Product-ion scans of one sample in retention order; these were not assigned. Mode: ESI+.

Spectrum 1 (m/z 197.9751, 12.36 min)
# Ion m/z,abundance
54.0240,4
62.9824,100
84.0713,4
85.9983,12
90.9772,10
98.9561,4
129.9876,67
142.1591,25

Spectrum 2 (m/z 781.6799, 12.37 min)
# Ion m/z,abundance
77.0806,3
132.1264,3
135.1095,3
158.9649,3
219.0063,10
417.6755,3
500.4063,22
781.6799,100

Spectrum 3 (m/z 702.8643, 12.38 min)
# Ion m/z,abundance
64.9778,6
90.9772,64
129.9875,19
158.9641,54
226.9516,100
248.0534,3
303.3206,7
318.2102,4
362.9266,5
587.4435,4

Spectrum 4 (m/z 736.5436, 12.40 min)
# Ion m/z,abundance
57.0706,12
74.0971,100
303.3262,4
383.1416,5
439.1996,8
495.2648,12
551.3296,5
607.3902,4

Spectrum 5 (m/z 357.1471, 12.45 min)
# Ion m/z,abundance
64.8128,5
72.8199,6
84.4687,5
87.1468,5
93.4767,5
118.3699,5
129.7997,6
218.6588,22
228.5810,7
303.3364,7
357.1462,100

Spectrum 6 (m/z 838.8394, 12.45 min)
# Ion m/z,abundance
64.9778,6
74.0972,7
80.9482,6
90.9771,51
129.9877,20
144.9440,5
158.9645,43
226.9515,100
265.9623,12
271.9610,5
294.9424,6
362.9280,12
609.9581,6

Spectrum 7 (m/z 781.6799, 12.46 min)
# Ion m/z,abundance
104.0553,3
129.9883,6
178.0944,3
216.8809,20
265.9633,3
266.9294,3
303.3244,6
317.2847,3
500.4071,27
781.6807,100

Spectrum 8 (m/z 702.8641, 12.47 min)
# Ion m/z,abundance
90.9772,80
129.9881,20
158.9643,61
226.9519,100
255.9331,5
531.6957,4
628.4963,5

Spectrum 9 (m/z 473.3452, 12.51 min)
# Ion m/z,abundance
64.9779,6
74.0972,23
97.9613,4
127.0454,5
218.9703,17
258.8655,5
303.3260,7
397.8547,5
473.3456,100

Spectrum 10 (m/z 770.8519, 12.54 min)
# Ion m/z,abundance
64.9780,5
68.9608,4
74.0969,6
80.9485,4
90.9772,60
110.8838,3
129.9879,15
158.9642,52
172.8360,4
188.1166,4
226.9515,100
265.9629,7
303.3290,6
304.9762,5
362.9264,13

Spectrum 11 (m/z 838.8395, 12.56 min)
# Ion m/z,abundance
64.9782,5
73.9319,5
74.0709,6
74.0971,8
90.9772,42
129.9879,13
158.9644,55
171.2139,6
181.8618,5
224.2528,9
226.9515,100
307.1693,6
362.9253,15
495.0829,5
531.9451,5
610.1321,5
649.2562,6

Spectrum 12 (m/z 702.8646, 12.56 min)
# Ion m/z,abundance
74.0972,10
90.9771,88
129.9878,21
158.9642,79
218.9991,14
226.9264,5
226.9516,100
226.9758,6
265.9644,4
303.3292,6
362.9274,7

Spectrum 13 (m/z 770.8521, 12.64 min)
# Ion m/z,abundance
80.9483,4
90.9772,52
129.9879,9
158.9644,60
224.2461,7
226.9518,100
265.9626,7
362.9258,6

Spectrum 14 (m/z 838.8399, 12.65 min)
# Ion m/z,abundance
90.9772,60
129.9876,18
158.9641,46
168.1252,6
224.2516,11
226.9514,100
227.8743,5
265.9613,9
362.9261,19

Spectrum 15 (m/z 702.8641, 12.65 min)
# Ion m/z,abundance
57.9544,4
80.9484,3
90.9772,78
95.9469,3
129.9878,15
158.9642,60
169.9071,4
226.9517,100
236.9874,3
265.9619,6
294.9398,3
303.3425,9
304.9715,3
335.2851,4
362.9270,6

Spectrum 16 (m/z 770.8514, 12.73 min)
# Ion m/z,abundance
74.0970,5
80.9486,5
90.9771,59
129.9879,15
148.8249,4
158.9642,53
197.9754,4
226.9516,100
265.9637,7
303.3212,4
304.9723,5
317.0440,4
343.0266,3
362.9263,11
541.9725,3
600.1805,4

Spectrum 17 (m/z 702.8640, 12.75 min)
# Ion m/z,abundance
80.9488,4
89.0604,3
90.9772,63
129.9879,15
158.9643,56
226.9517,100
265.9618,5
294.9391,4
303.3336,4
304.9706,3
362.9269,5

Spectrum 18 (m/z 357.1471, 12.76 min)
# Ion m/z,abundance
219.0083,26
303.3310,8
343.0721,6
357.1473,100

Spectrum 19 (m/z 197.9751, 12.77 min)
# Ion m/z,abundance
62.9824,100
85.9985,15
90.9769,8
92.0050,4
129.9878,92
142.1593,33

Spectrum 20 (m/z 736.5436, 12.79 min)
# Ion m/z,abundance
57.0706,17
74.0970,100
142.1590,13
303.3402,6
383.1405,5
439.2027,5
495.2662,6

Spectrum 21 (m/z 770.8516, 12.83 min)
# Ion m/z,abundance
90.9772,67
129.9881,15
158.9642,47
180.8419,4
191.1468,3
216.8583,3
216.8793,25
226.9515,100
265.9618,6
303.3149,6
362.9250,9
611.7965,4

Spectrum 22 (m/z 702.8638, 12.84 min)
# Ion m/z,abundance
74.0972,4
80.9482,4
90.9771,73
129.9881,13
158.9643,58
224.2655,3
226.9515,100
250.7352,3
265.9630,4
510.2287,4

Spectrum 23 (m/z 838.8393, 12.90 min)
# Ion m/z,abundance
62.9825,5
80.9484,6
90.9772,51
129.9876,10
158.9640,47
217.1907,24
226.9516,100
265.9615,10
303.3345,10
362.9258,16
430.9119,5
447.8929,5
810.7808,6

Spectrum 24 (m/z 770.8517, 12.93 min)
# Ion m/z,abundance
74.0970,3
90.9772,67
119.0261,4
123.8776,3
129.9878,14
158.9641,62
216.8688,16
216.8952,6
226.9515,100
255.9325,4
265.9617,5
294.9401,7
303.3395,5
362.9254,10
430.3438,4

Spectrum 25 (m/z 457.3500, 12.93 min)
# Ion m/z,abundance
109.9709,6
117.1557,6
138.1787,6
184.8877,6
220.9049,11
220.9271,12
269.2993,6
301.2228,6
457.3538,100

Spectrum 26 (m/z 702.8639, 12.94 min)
# Ion m/z,abundance
74.0969,3
90.9771,70
129.9872,13
158.9642,58
223.7703,3
226.9514,100
362.9280,4

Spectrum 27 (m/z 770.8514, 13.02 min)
# Ion m/z,abundance
85.9075,3
90.9772,67
119.0304,3
129.9880,14
158.9641,56
174.1069,3
177.0947,3
226.9516,100
226.9758,6
265.9626,6
303.3145,5
303.3488,5
362.9268,8
372.0321,3

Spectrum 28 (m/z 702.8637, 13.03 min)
# Ion m/z,abundance
90.9771,70
129.9877,13
158.9642,61
193.8127,3
226.9515,100
304.9712,4
362.9259,4

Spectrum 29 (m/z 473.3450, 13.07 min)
# Ion m/z,abundance
74.0971,14
96.0220,5
202.9219,5
218.8017,24
303.3163,7
381.3622,6
427.0972,5
442.5323,5
473.3461,100

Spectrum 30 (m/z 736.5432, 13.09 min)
# Ion m/z,abundance
57.0706,11
74.0970,100
121.0884,5
167.9161,5
195.1349,5
209.1735,5
218.7432,23
303.3304,8
439.2052,9
495.2643,11
551.3271,6

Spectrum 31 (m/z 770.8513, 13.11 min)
# Ion m/z,abundance
90.9772,60
129.9879,14
158.9641,51
226.9517,100
265.9622,7
274.9352,3
294.9427,4
303.3230,9
362.9273,10

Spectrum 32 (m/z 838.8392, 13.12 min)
# Ion m/z,abundance
74.0975,6
90.9771,61
129.9874,18
158.9643,57
165.0958,4
216.7588,10
216.7845,23
226.9518,100
265.9608,6
285.7490,5
294.9389,7
303.3286,9
304.9742,8
362.9257,19
430.9131,5

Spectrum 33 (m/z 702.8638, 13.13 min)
# Ion m/z,abundance
90.9772,72
129.9875,14
158.9642,61
223.7710,4
226.9516,100
265.9612,4
294.9413,3
362.9270,5

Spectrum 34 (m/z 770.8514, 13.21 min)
# Ion m/z,abundance
90.9772,59
129.9874,13
158.9641,59
226.9516,100
265.9626,5
303.3394,5
362.9266,9
402.0553,3

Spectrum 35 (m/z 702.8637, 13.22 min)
# Ion m/z,abundance
80.9482,3
90.9771,62
129.9879,10
158.9643,55
226.9259,4
226.9516,100
265.9625,5
362.9285,4

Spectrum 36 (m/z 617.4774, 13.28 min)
# Ion m/z,abundance
74.0971,100
105.8753,6
119.0379,6
144.8850,8
216.8506,46
303.3409,10
559.2888,13

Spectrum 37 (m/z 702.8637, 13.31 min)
# Ion m/z,abundance
90.9771,76
129.9876,9
158.9642,64
223.7562,3
226.9515,100
265.9630,3
362.9257,6

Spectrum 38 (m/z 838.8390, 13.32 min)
# Ion m/z,abundance
74.0971,7
80.9485,4
90.9772,42
121.8580,3
129.9878,12
158.9641,37
194.8973,3
226.9262,5
226.9515,100
236.9877,4
255.9374,3
265.9637,7
294.9379,4
303.3327,6
362.9280,18
736.7994,4

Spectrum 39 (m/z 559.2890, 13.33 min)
# Ion m/z,abundance
82.9454,9
90.9772,15
129.9878,2
142.9390,10
158.9642,7
160.8174,2
218.9203,8
224.2626,2
226.9521,6
268.7366,2
439.3415,9
479.3337,4
559.2891,100

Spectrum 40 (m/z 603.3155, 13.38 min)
# Ion m/z,abundance
64.9784,3
67.0335,4
74.0967,4
133.0894,4
142.9388,9
483.3621,13
523.3582,4
603.3142,100

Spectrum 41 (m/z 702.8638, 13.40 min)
# Ion m/z,abundance
80.9484,4
90.9772,74
129.9875,12
158.9641,62
216.7554,4
216.7812,13
226.9516,100
265.9630,5
303.3247,4
362.9255,4

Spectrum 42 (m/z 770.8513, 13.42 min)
# Ion m/z,abundance
74.0972,4
90.9772,63
129.9878,8
158.9644,56
197.9762,3
216.8613,11
216.8875,10
224.9070,3
226.9515,100
265.9626,5
303.3419,5
338.7047,3
362.9262,10
430.9131,3

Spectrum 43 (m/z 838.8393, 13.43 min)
# Ion m/z,abundance
74.0972,8
90.9772,50
115.9068,3
129.9881,9
151.1866,4
158.9641,46
226.9517,100
265.9616,5
268.7309,3
294.9386,5
303.3222,8
362.9255,19
396.4120,4
600.0312,4

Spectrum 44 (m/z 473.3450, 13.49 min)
# Ion m/z,abundance
64.9781,5
74.0970,21
85.0324,5
100.9471,5
216.8209,39
303.3306,10
473.3456,100

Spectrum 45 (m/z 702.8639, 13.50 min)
# Ion m/z,abundance
90.9772,62
129.9880,10
158.9642,52
216.7716,15
226.9260,4
226.9516,100
303.3265,5
362.9259,6

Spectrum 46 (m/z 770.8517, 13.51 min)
# Ion m/z,abundance
74.0970,5
77.0506,3
89.8934,4
90.9772,75
129.9877,12
158.9641,63
172.1114,3
226.9517,100
265.9610,6
294.9383,5
343.0574,3
362.9247,9
388.8296,3
599.0590,3

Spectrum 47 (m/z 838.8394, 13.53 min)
# Ion m/z,abundance
74.0971,7
90.9772,53
106.9754,3
129.9877,11
135.9458,3
158.9640,51
226.9516,100
265.9621,7
294.9394,7
362.9259,17
430.9148,5
749.0212,3

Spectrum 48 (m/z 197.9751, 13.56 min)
# Ion m/z,abundance
62.9824,100
69.0706,3
85.9985,14
90.9773,10
129.9877,66
140.0049,3
142.1595,26
162.1617,4
168.9414,3

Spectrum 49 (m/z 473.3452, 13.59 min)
# Ion m/z,abundance
74.0970,23
90.9772,4
151.8307,4
217.0377,16
217.0633,13
220.0289,4
303.3109,6
303.3445,5
473.3456,100

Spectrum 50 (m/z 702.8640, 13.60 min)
# Ion m/z,abundance
90.9772,62
129.9881,12
158.9642,54
216.7550,6
216.7817,8
226.9517,100
265.9624,4
294.9386,5
303.3209,4
362.9253,5

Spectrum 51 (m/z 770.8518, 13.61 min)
# Ion m/z,abundance
90.9771,58
129.9879,11
158.9642,50
226.9261,4
226.9516,100
265.9629,6
294.9367,4
362.9265,9

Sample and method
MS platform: Q Exactive HF
Sample: run type: blank; method: LC-MS/MS positive mode, Q Exactive HF
Data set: LC-MS/MS based non-targeted metabolomics from PPL solid-phase-extracted DOM from EXPORTS
Repository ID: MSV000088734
